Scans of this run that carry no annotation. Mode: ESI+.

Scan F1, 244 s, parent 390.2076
95.0492 3
109.0650 2
123.0805 2
149.0235 10
199.0035 9
214.9985 100
215.9989 6
216.9779 3
230.9934 54
231.9937 3
232.9738 2
265.0862 3
283.0970 91
284.0987 8
285.0771 3
299.0918 40
300.0931 3
337.2192 11
367.1916 56
368.1933 7
369.1692 3
385.2015 3

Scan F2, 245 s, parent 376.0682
81.0698 4
84.9597 4
95.0161 7
95.0854 4
210.9668 9
214.9977 4
224.9830 7
226.9620 12
230.9933 8
240.9784 13
256.9578 2
268.9582 5
323.2400 11
325.0586 2
334.9096 5
335.0414 30
336.0837 23
341.2512 32
353.0526 100
354.0548 10

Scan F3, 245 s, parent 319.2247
70.9213 4
81.0705 5
84.9600 22
103.0769 5
106.0609 4
216.9777 28
223.9293 23
232.9346 29
232.9719 35
236.9206 6
258.9069 5
261.0901 6
267.9136 5
278.9036 29
279.0859 10
285.1870 5
290.9006 22
291.1035 7
298.9740 6
301.0701 100
302.0737 6
304.9000 19
308.9076 8
319.2240 100

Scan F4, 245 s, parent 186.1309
61.0109 22
62.9901 7
75.0264 18
77.0056 8
79.0212 46
81.0005 7
83.0857 3
84.9599 10
93.0368 50
95.0160 29
96.9953 5
102.9703 2
107.0524 12
121.0681 4
127.0937 3
138.0809 2
145.1044 24
154.9574 2
163.1151 100
163.9628 6
164.1175 7
181.1257 3
186.1312 2

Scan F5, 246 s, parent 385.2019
84.9600 7
158.9280 4
176.9387 5
186.9233 7
199.0036 3
204.9334 14
214.9176 18
214.9983 42
222.9443 5
230.9935 29
232.9284 100
250.9386 51
283.0968 56
284.0988 8
299.0915 27
300.0928 2
315.8833 4
316.8801 5
362.8861 6
367.1918 53
368.1954 9
380.8953 2
385.2039 7

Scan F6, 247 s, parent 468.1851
54.0611 5
58.9610 25
64.9777 6
151.0808 6
209.0652 6
256.9546 8
258.9695 27
260.9505 45
274.9649 48
343.0646 24
345.0449 22
408.7144 6
409.1484 37
411.1285 12
427.1577 100
428.1626 13
429.1375 13
445.1610 9

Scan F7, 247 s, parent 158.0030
56.9653 3
78.9973 7
84.9599 3
90.9768 4
97.0077 35
106.9921 40
125.0027 100

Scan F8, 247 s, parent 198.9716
56.9654 2
69.0703 2
74.0967 7
74.9312 2
78.9972 4
84.9598 28
97.0077 14
100.0759 3
102.9701 5
106.9920 45
120.9808 2
125.0026 100
156.9745 3
158.0030 56
161.9581 4
163.9628 2
166.9504 5
174.9851 27
175.9556 21
175.9838 3
176.0134 31
176.9387 2
176.9807 10
184.9608 12
194.9916 2

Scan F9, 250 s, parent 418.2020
64.9779 7
90.9768 62
210.9674 52
214.9985 25
220.9346 17
224.9832 60
226.9621 71
227.9620 6
228.9783 7
230.9936 51
240.9777 100
241.9785 6
244.9727 6
246.9889 10
282.9040 22
283.0977 11
295.0606 26
299.0905 4
300.9152 12
309.0757 7
350.8942 16
372.8435 6
377.1758 58
378.1800 9
390.8512 6
391.0422 4
395.1862 88
396.1892 14

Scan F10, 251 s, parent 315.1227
81.0703 4
84.9599 22
95.0159 3
95.0494 3
95.0854 3
105.0335 12
149.0600 100
158.9283 3
166.9934 3
176.9389 4
182.9897 2
186.9229 3
204.9333 13
207.9728 3
214.9182 12
222.9428 3
232.9285 70
250.8992 3
250.9391 47
251.0887 3
260.9162 5
272.9148 2
278.0499 3
279.2322 8
280.2352 2
291.8948 4
292.8947 3
297.1860 2

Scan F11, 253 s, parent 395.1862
58.9609 3
210.9672 49
214.9982 22
224.9829 49
226.9621 78
227.9626 3
228.9780 7
230.9935 42
240.9776 100
241.9789 7
244.9733 5
246.9881 9
258.9879 3
283.0985 6
290.8958 2
295.0608 27
299.0923 6
309.0773 3
311.0550 6
313.0708 3
338.8703 3
356.8795 6
366.8621 17
377.1762 49
377.2139 8
378.1768 7
384.8749 6
395.1837 47

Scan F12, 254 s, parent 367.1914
54.9215 3
59.0496 4
64.0151 4
84.9602 6
90.9768 14
91.1131 4
98.8669 4
101.0598 21
129.9265 4
214.9985 100
215.9990 7
230.9938 58
254.9333 5
283.0970 89
284.0994 9
298.9047 6
299.0924 32
309.8710 4
315.0599 10
316.9170 7
318.8854 4
320.8881 8
329.8925 7
367.1922 59

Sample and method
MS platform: Q Exactive
Study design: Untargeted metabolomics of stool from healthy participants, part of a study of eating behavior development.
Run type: standard
Method: C18 RP-UHPLC, Q Exactive, positive mode
Project: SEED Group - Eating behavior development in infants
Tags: Metabolomics
